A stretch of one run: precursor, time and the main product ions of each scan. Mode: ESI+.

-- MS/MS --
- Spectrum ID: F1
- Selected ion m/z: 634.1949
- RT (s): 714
158.968   35
176.069   41
226.955   100
630.675   34
631.431   44
632.439   41

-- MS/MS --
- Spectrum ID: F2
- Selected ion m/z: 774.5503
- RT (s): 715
157.108   8
366.234   11
424.775   11
447.300   11
453.296   10
482.321   12
482.821   8
496.340   16
496.838   8
511.333   18
525.348   9
525.857   8
540.358   10
563.365   10
569.373   11
598.404   11
621.419   12
679.464   9
709.478   8
725.498   64
725.839   100
726.172   71
726.505   22
726.838   20
737.519   11
772.279   9
772.537   8
773.013   30

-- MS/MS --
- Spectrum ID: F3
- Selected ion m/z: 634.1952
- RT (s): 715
90.983   62
226.954   100
631.471   55
632.459   66

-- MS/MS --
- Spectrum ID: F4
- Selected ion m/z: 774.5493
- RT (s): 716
115.080   12
337.216   14
389.259   15
395.760   13
409.268   27
431.287   14
438.291   16
460.304   12
467.311   21
482.314   20
496.335   19
511.337   23
554.867   12
569.383   16
583.394   13
598.398   17
651.429   16
725.499   100
725.833   90
726.170   90
726.504   40
726.838   19
737.501   13
750.181   12
772.015   11
772.270   17
772.786   18
773.015   15

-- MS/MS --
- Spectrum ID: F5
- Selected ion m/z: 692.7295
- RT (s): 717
677.217   53
677.957   47
678.202   56
678.459   46
689.210   100
689.472   61
690.484   40

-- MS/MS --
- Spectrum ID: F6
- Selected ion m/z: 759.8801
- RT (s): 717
132.107   31
226.952   24
389.257   21
431.289   20
438.290   19
489.822   16
496.334   34
679.463   17
680.448   14
692.459   18
718.242   16
725.504   19
740.180   56
740.508   100
740.848   49

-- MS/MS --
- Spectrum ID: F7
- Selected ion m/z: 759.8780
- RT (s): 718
132.105   47
186.126   29
226.954   31
375.238   20
409.270   25
438.289   25
447.297   69
467.306   29
489.323   26
496.327   38
525.853   27
545.371   22
621.428   33
679.461   43
692.472   23
737.495   23
740.174   78
740.514   100
740.744   23
740.839   57
741.186   39
758.227   24

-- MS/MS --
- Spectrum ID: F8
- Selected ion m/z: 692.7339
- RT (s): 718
175.135   59
226.960   48
474.308   63
496.338   48
621.418   48
665.445   65
678.204   48
689.199   59
689.457   57
689.724   100
690.505   55

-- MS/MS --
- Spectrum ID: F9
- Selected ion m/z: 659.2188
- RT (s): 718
645.186   5
655.941   48
656.191   100
656.443   81
656.691   42
656.943   22
657.189   8
657.443   5

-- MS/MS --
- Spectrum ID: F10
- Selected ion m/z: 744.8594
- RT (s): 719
725.410   4
725.498   100
725.834   99
725.992   5
726.167   60
726.502   34
726.841   8
741.178   14
741.510   9

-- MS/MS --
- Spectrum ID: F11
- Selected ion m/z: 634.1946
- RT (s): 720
158.968   100
226.951   89
496.323   37
630.421   39
631.470   43
632.409   54
632.473   52

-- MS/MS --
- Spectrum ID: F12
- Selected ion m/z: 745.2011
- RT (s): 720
467.306   6
525.353   4
725.499   80
725.727   5
725.833   100
726.167   59
726.500   30
726.838   7
741.518   6
741.849   5
743.016   5

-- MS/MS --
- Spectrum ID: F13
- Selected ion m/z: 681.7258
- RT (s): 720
170.034   23
216.925   20
226.959   28
417.271   20
475.304   15
547.351   17
666.937   16
667.456   20
678.203   100
678.458   63
678.704   32
678.954   24
679.460   88

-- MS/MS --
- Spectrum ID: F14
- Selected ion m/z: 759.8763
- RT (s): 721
117.095   88
186.128   49
216.926   48
373.238   100
380.247   49
389.248   64
402.260   82
409.265   56
431.278   69
433.283   79
438.289   65
447.294   62
460.296   73
467.308   49
489.320   71
491.321   63
518.344   78
547.370   58
554.372   49
576.386   55
583.395   51
605.404   51
723.482   47
739.994   81
740.508   65
744.840   55
757.516   59

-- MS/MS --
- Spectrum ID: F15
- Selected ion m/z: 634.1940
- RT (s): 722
90.980   63
176.070   76
226.952   61
409.777   58
461.289   63
490.319   60
519.332   55
631.432   72
632.446   100

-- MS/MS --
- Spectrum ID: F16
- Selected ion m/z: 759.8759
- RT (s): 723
99.086   48
117.096   45
175.135   55
186.126   40
402.242   35
409.270   66
431.284   52
433.277   51
438.287   50
447.297   52
460.301   67
467.306   65
489.325   53
496.332   72
505.336   39
518.347   55
518.851   52
525.351   47
547.359   56
548.369   41
583.389   39
665.441   50
679.453   40
740.243   42
740.497   100
744.853   41
745.175   44
757.494   37

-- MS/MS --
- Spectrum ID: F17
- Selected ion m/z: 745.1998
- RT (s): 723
351.233   9
380.246   11
409.273   13
438.290   15
447.292   16
467.311   19
467.810   10
496.334   11
496.833   9
505.336   11
525.354   13
554.368   13
621.416   10
679.461   9
703.970   9
725.498   100
725.746   11
725.833   98
726.173   60
726.501   34
726.839   10
729.237   9
737.504   16
741.514   9
742.773   12
742.999   18
743.258   26
743.507   15

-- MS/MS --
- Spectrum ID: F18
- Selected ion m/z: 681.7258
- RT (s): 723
89.066   19
216.927   27
401.924   22
424.273   19
459.962   20
475.302   25
497.819   19
525.335   19
525.857   26
526.838   19
577.379   20
665.948   25
666.208   24
667.439   22
678.207   36
678.465   51
678.716   19
678.943   29
679.456   100
679.951   28

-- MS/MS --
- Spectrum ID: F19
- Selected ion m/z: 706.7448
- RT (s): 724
216.925   4
671.203   6
692.465   15
692.714   25
692.965   16
693.213   14
703.227   8
703.468   61
703.722   100
703.972   78
704.223   61
704.474   23
704.723   7

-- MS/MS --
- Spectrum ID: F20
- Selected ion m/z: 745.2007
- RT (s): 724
175.137   12
186.127   12
380.244   15
389.254   12
409.271   31
438.291   26
447.295   16
467.312   23
496.333   18
505.339   13
525.353   20
525.858   16
554.379   17
563.382   12
583.399   13
621.413   13
679.459   18
725.500   100
725.834   74
726.165   65
726.510   28
728.996   16
729.491   14
737.498   12
742.764   15
743.011   22
743.255   22
743.506   26

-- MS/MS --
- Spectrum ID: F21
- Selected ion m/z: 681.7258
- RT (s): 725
89.066   20
170.036   19
226.959   33
233.178   21
417.259   19
482.318   18
533.351   23
548.351   18
591.394   18
665.954   25
666.200   20
667.445   23
670.221   21
677.963   18
678.202   35
678.454   43
678.707   23
678.952   22
679.462   100
679.947   25

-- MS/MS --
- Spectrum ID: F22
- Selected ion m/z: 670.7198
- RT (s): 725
90.981   17
226.956   37
298.973   16
409.277   22
421.273   27
468.313   17
496.334   20
504.837   27
533.355   25
655.933   25
656.199   29
656.445   37
659.192   20
666.960   29
667.203   70
667.447   100
667.704   36
667.800   26
667.894   17
667.949   31
668.001   18
668.116   35

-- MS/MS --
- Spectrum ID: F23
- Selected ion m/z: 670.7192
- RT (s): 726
158.968   21
216.922   15
226.959   23
405.250   16
417.268   24
431.284   15
439.283   23
490.311   16
496.333   19
584.379   19
584.887   20
606.399   22
613.907   15
634.430   20
656.435   15
666.944   34
667.200   100
667.449   44
667.700   67
667.793   36
668.130   27
668.448   24

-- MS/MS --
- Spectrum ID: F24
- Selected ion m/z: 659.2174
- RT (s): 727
170.034   11
176.070   9
216.926   26
218.923   11
226.952   19
467.305   10
497.322   8
642.461   8
644.926   20
645.181   24
645.429   15
655.943   96
656.193   100
656.366   12
656.449   99
656.690   49
656.944   31
657.440   11

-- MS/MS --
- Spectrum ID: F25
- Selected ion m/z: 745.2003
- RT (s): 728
380.246   42
389.255   40
409.268   47
409.771   38
438.290   70
438.792   37
447.302   45
467.312   66
467.812   36
496.332   35
505.336   47
525.354   44
554.376   43
583.395   38
679.461   57
725.499   69
725.833   100
726.165   49
729.489   45
737.502   57
743.002   58
743.252   75
743.509   72

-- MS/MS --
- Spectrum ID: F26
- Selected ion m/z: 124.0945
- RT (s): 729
62.934   9
64.932   7
77.038   3
79.060   8
82.069   3
83.065   38
92.045   3
95.063   4
105.047   7
106.069   16
107.074   15
108.076   6
109.081   5
110.089   3
120.085   7
121.093   30
121.971   4
122.100   57
124.091   100

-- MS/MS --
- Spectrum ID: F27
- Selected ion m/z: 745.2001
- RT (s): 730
380.249   54
409.272   62
438.290   67
467.313   54
496.335   62
525.352   55
725.498   99
725.834   88
726.165   64
728.988   74
729.238   67
729.489   100
737.504   57
743.008   82
743.253   83
743.505   64

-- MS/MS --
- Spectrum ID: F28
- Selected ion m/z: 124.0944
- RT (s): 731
62.935   6
64.932   5
77.043   3
79.058   10
83.065   27
95.055   3
105.048   5
106.069   21
107.075   15
108.073   6
120.083   5
121.093   19
122.100   49
124.091   100

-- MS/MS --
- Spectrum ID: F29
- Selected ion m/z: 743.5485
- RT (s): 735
87.053   54
117.095   63
157.107   36
175.134   66
313.196   41
342.225   49
380.248   63
389.254   44
400.268   41
409.270   100
409.772   75
438.296   90
467.316   78
496.331   39
505.340   44
525.351   41
563.373   71
564.388   40
583.904   36
621.406   59
679.455   55
725.830   40
737.510   57
738.502   39
740.235   56
740.500   60

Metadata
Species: Mus musculus
Instrument: impact
Time: day 64 post-infection
Infection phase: post
Treatment: uninfected control
Method: LC-MS C18 positive ESI, maXis Impact
Health: healthy
Material: feces
Latitude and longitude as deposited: 32.84 N, 117.26 W
Extract: 50% methanol
MassIVE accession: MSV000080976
